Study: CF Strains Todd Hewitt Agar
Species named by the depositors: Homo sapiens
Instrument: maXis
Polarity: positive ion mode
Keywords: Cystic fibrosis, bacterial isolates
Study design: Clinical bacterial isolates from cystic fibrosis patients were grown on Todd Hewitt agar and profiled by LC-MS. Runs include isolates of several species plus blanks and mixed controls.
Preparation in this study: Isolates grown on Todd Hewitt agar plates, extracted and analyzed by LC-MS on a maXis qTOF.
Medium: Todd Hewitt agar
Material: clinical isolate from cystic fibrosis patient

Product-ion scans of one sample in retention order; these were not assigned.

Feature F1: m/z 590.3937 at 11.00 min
177.1211 111
188.0308 134
199.1291 113
216.9189 127
220.9781 115
246.2330 148
283.2724 125
310.3188 211
310.9867 115
327.3303 194
343.9092 113
355.9800 136
373.1005 119
384.7245 153
385.7624 148
395.9768 148
436.4482 117
459.3226 180
460.4203 113
504.3006 123
524.7809 113
525.8516 134
549.3809 121
551.0035 140
587.4817 113
587.5412 999
588.5435 387
590.4005 134

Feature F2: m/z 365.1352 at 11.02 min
89.0610 869
93.0689 869
104.9439 441
110.1010 999
125.1331 688
158.9605 830
162.0482 415
183.1817 700
183.2184 765
184.1709 571
184.1911 726
184.8838 480
194.1647 791
200.9092 661
227.9627 454
233.1332 519
239.1173 441
251.2058 649
298.7285 467
312.3228 700
363.3246 636

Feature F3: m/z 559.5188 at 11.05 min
133.0903 188
138.1321 199
142.9442 224
149.1323 199
158.9559 188
172.9769 213
184.8883 313
191.0175 224
205.1101 192
252.8696 206
285.8424 181
295.0676 206
313.9469 181
366.2681 203
371.1694 192
377.1063 185
417.3439 228
457.2669 185
460.7252 217
485.0222 195
515.3258 323
515.3776 217
519.3553 181
556.5026 206
557.4267 277
557.4379 249
557.4846 217
559.5228 999

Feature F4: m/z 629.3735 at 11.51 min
168.1765 90
172.9843 82
175.0349 86
176.0648 145
176.9786 118
224.8727 97
265.1924 98
271.1432 82
276.8622 120
310.9102 104
320.2151 81
328.7736 90
329.1594 90
342.9705 97
344.6956 86
396.2071 81
459.0146 138
467.1897 98
497.3215 93
511.4966 91
547.1523 95
559.5443 86
574.6168 86
585.4032 116
589.4648 81
590.7736 100
618.6755 86
629.3741 999

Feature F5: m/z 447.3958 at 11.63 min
90.9771 140
107.9648 121
107.9792 110
158.9631 173
161.1356 112
162.0453 112
176.0650 116
182.0199 125
186.9039 110
194.0812 99
213.0103 97
226.9488 132
277.2554 90
289.2795 97
303.0762 97
326.0211 97
363.8924 125
377.1972 119
380.1798 103
386.9541 116
399.2339 351
400.2367 94
404.1916 132
444.3704 116
445.2390 999
445.3067 246
445.3893 151
447.4011 99

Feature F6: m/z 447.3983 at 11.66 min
117.8892 106
141.1596 101
169.1206 125
173.0729 108
173.1017 118
174.9374 127
175.0362 179
176.0355 120
176.0646 137
229.1495 144
244.0541 106
246.9355 174
253.8780 134
254.1917 148
255.0577 146
256.0874 118
279.8302 125
297.0058 101
325.1570 122
350.0266 127
377.2361 108
380.3545 144
381.3089 132
445.0163 134
445.2448 999
445.2869 167
445.3023 278
445.3686 108

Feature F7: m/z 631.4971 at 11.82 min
117.0902 79
162.0499 69
226.9510 158
228.9547 104
233.9296 82
283.1498 70
292.1585 69
314.9868 95
336.8069 72
418.2535 295
419.2597 123
473.1197 73
473.7968 77
474.3141 999
475.3167 294
530.3770 778
531.3806 422
532.3817 104
560.3452 69
586.4385 910
587.4456 251
587.5042 90
588.4446 90
591.0455 69
628.9025 85
629.3187 91
629.3636 72
629.4172 77

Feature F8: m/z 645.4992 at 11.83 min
87.0466 51
92.9946 58
107.9694 58
133.0857 43
176.0671 45
216.9227 47
226.9481 61
292.1755 47
312.0336 55
321.1913 45
337.9534 43
367.8867 44
397.2097 48
479.0166 55
511.1112 60
530.9857 53
575.3856 62
592.3850 51
608.0966 44
608.4216 999
608.5403 64
608.8027 48
609.4203 143
609.5221 46
611.8853 51
612.6248 50
642.4222 55
643.4504 60

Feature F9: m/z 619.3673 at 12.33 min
162.0506 118
185.8947 111
190.9647 129
208.8906 104
221.0316 98
245.0028 113
255.2326 91
257.8722 89
267.2000 144
320.9518 111
365.9627 118
426.9655 107
467.4044 109
489.1449 107
515.3342 95
532.3411 109
561.6385 100
573.3760 127
574.3718 182
574.9883 118
581.4703 100
582.9957 153
583.6391 140
594.3979 98
617.1484 95
617.4003 93
617.6473 93
619.3672 999

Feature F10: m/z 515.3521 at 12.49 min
90.9753 113
107.9690 115
137.0054 87
141.9756 92
158.9622 138
176.0670 150
177.0419 92
177.0710 112
184.9741 87
213.0076 107
226.9490 87
244.9964 82
254.9942 90
258.1913 103
260.9329 123
283.2614 93
284.8205 83
288.0841 72
299.0959 97
310.8467 85
327.2035 97
344.9979 122
357.3430 93
469.3444 77
496.0804 97
508.2372 92
513.4155 127
515.3541 999

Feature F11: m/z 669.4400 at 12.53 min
117.0941 63
133.0875 51
135.0047 67
158.9672 59
160.0299 62
176.0356 58
205.0326 58
226.9512 65
266.0573 52
299.2817 59
311.2992 59
328.9752 56
329.1483 67
337.7477 53
351.2254 61
352.2358 56
354.0551 59
357.0689 51
372.2182 58
422.9820 55
432.9298 55
511.5605 60
519.2630 67
586.5432 56
643.9074 51
646.4321 55
667.4272 59
669.4394 999

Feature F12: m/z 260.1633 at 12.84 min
104.0452 107
105.0657 75
106.1463 59
119.0833 153
120.0201 171
133.0489 121
146.0611 359
147.0696 265
161.0495 130
170.0936 114
174.0520 105
175.0611 967
176.0721 213
184.0851 82
184.1040 114
186.0621 91
188.0724 146
189.0764 176
199.0950 151
214.2622 71
248.1578 103
258.2673 130
260.1600 999

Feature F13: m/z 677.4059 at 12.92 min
203.1183 147
242.8478 130
265.1952 154
269.1464 152
282.3297 123
357.1547 140
360.9294 108
492.5753 156
494.2267 152
495.2642 628
496.2650 149
537.3987 260
538.3895 308
551.3286 705
551.3987 219
552.3362 197
582.1074 116
607.3892 831
608.3905 537
635.1194 111
642.4348 113
658.9658 128
663.4515 999
664.4594 248
664.5092 193
674.4569 135
675.4950 130
677.4034 718

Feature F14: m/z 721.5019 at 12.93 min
99.0772 47
169.0477 49
176.0608 46
216.9242 44
217.9326 53
243.9512 53
371.1669 48
439.1985 54
465.3120 52
495.2645 104
497.3062 47
537.0000 45
537.3880 65
538.3829 45
551.3244 257
552.3206 71
552.4018 48
607.3894 141
608.3951 59
609.3965 55
661.4874 53
663.3447 46
663.4514 158
664.4606 49
665.4687 53
683.6033 47
685.4313 999
686.4266 109

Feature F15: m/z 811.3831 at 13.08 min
86.0975 155
88.0471 94
133.0739 126
144.1109 101
144.1490 185
146.1008 121
146.1489 126
147.0563 137
149.0834 121
152.0741 121
153.1005 119
200.1238 126
226.9543 89
313.1893 146
341.1946 110
384.0393 110
414.6830 112
495.2667 117
538.0577 101
551.3276 94
649.4030 89
665.4637 117
685.0571 98
685.4337 999
685.5879 105
686.4352 617
686.5304 103
687.4392 268

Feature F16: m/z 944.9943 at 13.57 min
115.0401 320
253.0581 370
289.1577 320
311.2952 415
390.9845 314
402.0044 297
410.5027 275
414.2126 253
461.8374 286
496.8329 275
529.9622 427
564.7275 359
677.2834 320
702.5336 393
733.1306 314
745.6008 326
747.0182 359
748.3663 331
753.1050 342
762.1389 483
766.7998 348
768.6450 286
783.4254 415
790.8264 337
798.4363 269
800.5836 314
809.0147 309
944.9892 999
